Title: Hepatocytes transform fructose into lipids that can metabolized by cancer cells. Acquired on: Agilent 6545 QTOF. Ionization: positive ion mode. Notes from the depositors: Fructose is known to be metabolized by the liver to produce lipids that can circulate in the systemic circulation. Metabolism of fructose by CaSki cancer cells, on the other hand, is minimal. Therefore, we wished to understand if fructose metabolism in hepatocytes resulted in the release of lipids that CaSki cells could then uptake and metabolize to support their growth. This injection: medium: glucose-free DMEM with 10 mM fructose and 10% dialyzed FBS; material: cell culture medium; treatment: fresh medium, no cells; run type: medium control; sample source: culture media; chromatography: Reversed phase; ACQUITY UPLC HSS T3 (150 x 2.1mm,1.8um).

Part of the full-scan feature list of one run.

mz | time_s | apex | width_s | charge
172.2 | 134 | 7.0e3 | 5 | 1
484.3 | 134 | 1.2e3 | 9 | 1
244.3 | 135 | 1.4e3 | 7 | -
343.3 | 138 | 7.3e2 | 7 | -
272.3 | 139 | 7.5e2 | 2 | -
498.8 | 141 | 6.2e2 | 4 | -
272.3 | 142 | 1.4e3 | 3 | -
1144.7 | 143 | 6.2e2 | 55 | -
726.8 | 143 | 1.2e3 | 172 | -
226.3 | 144 | 3.6e3 | 7 | 1
267.1 | 146 | 1.2e3 | 8 | -
616.5 | 147 | 1.0e3 | 10 | 1
474.3 | 148 | 1.9e3 | 7 | 1
313.2 | 148 | 7.1e2 | 8 | -
379.2 | 148 | 6.5e2 | 8 | -
387.2 | 148 | 2.7e3 | 8 | 1
320.3 | 148 | 2.3e3 | 9 | 1
488.3 | 148 | 1.5e3 | 6 | 1
237.1 | 149 | 2.1e3 | 5 | -
542.4 | 149 | 7.4e2 | 8 | -
456.3 | 151 | 5.7e2 | 8 | -
1078.8 | 151 | 5.9e2 | 157 | -
237.1 | 152 | 1.4e3 | 2 | -
357.3 | 152 | 5.7e2 | 7 | -
473.4 | 155 | 6.4e2 | 8 | -
186.2 | 156 | 9.7e2 | 6 | -
487.4 | 156 | 1.4e3 | 8 | -
231.2 | 157 | 6.6e2 | 5 | -
304.3 | 160 | 8.3e2 | 9 | -
230.2 | 160 | 5.8e2 | 8 | -
1100.8 | 160 | 7.6e2 | 155 | -
288.3 | 166 | 2.1e3 | 7 | -
219.2 | 167 | 1.8e3 | 2 | 1
369.2 | 167 | 7.5e2 | 7 | -
456.3 | 167 | 5.8e2 | 7 | -
280.2 | 168 | 3.1e3 | 6 | -
219.2 | 170 | 2.6e3 | 5 | -
327.1 | 170 | 2.1e3 | 7 | 1
323.1 | 170 | 6.2e2 | 8 | -
281.2 | 170 | 5.7e2 | 11 | -
1122.7 | 173 | 7.5e2 | 222 | -
572.9 | 173 | 1.9e3 | 501 | -
295.2 | 175 | 6.9e2 | 11 | -
592.3 | 177 | 6.9e2 | 10 | -
449.1 | 178 | 9.9e2 | 7 | -
587.4 | 179 | 5.9e2 | 11 | -
487.4 | 181 | 1.1e3 | 14 | -
515.4 | 183 | 1.3e3 | 13 | -
501.4 | 184 | 1.9e3 | 14 | -
245.2 | 186 | 7.0e2 | 6 | -
264.2 | 186 | 6.4e2 | 6 | -
334.2 | 186 | 7.4e2 | 5 | -
1298.7 | 186 | 6.5e2 | 164 | -
502.4 | 186 | 6.1e2 | 15 | -
543.3 | 187 | 6.2e2 | 11 | -
521.3 | 190 | 6.4e2 | 15 | -
748.8 | 192 | 1.3e3 | 102 | -
199.0 | 193 | 4.9e3 | 498 | -
902.8 | 193 | 6.1e2 | 155 | -
892.5 | 199 | 7.4e2 | 16 | 1
848.5 | 200 | 9.0e2 | 13 | 1
286.3 | 200 | 1.3e3 | 9 | -
804.5 | 201 | 9.0e2 | 14 | -
159.0 | 202 | 3.6e3 | 282 | -
748.8 | 204 | 1.2e3 | 40 | -
924.8 | 205 | 1.0e3 | 204 | -
760.5 | 205 | 9.0e2 | 11 | 1
805.5 | 205 | 5.6e2 | 14 | -
284.3 | 206 | 7.7e2 | 8 | -
716.4 | 210 | 7.6e2 | 12 | 1
672.4 | 215 | 6.6e2 | 14 | -
374.9 | 216 | 2.0e3 | 295 | -
660.5 | 217 | 8.6e2 | 10 | -
296.3 | 217 | 9.1e2 | 10 | -
529.4 | 217 | 9.0e2 | 12 | -
515.4 | 218 | 1.6e3 | 6 | -
314.3 | 219 | 3.8e3 | 9 | 1
253.2 | 219 | 5.5e2 | 10 | -
501.4 | 220 | 1.1e3 | 19 | 1
515.4 | 220 | 1.8e3 | 11 | -
286.3 | 221 | 1.2e3 | 10 | -
946.8 | 221 | 9.4e2 | 186 | -
268.3 | 222 | 2.0e3 | 10 | 1
616.5 | 222 | 1.3e3 | 10 | -
284.3 | 223 | 7.7e2 | 7 | -
516.4 | 223 | 6.0e2 | 18 | -
529.4 | 226 | 7.1e2 | 2 | -
572.4 | 226 | 1.6e3 | 9 | 1
528.4 | 229 | 2.0e3 | 8 | -
544.3 | 233 | 8.6e2 | 7 | -
485.4 | 234 | 6.8e2 | 9 | -
484.4 | 236 | 2.3e3 | 9 | -
440.4 | 239 | 3.0e3 | 8 | 1
423.3 | 240 | 5.8e2 | 8 | -
397.3 | 242 | 6.7e2 | 8 | -
520.3 | 243 | 7.8e2 | 8 | -
748.8 | 243 | 1.2e3 | 20 | -
379.3 | 244 | 9.0e2 | 7 | -
396.3 | 244 | 2.6e3 | 8 | -
371.2 | 248 | 8.0e2 | 6 | -
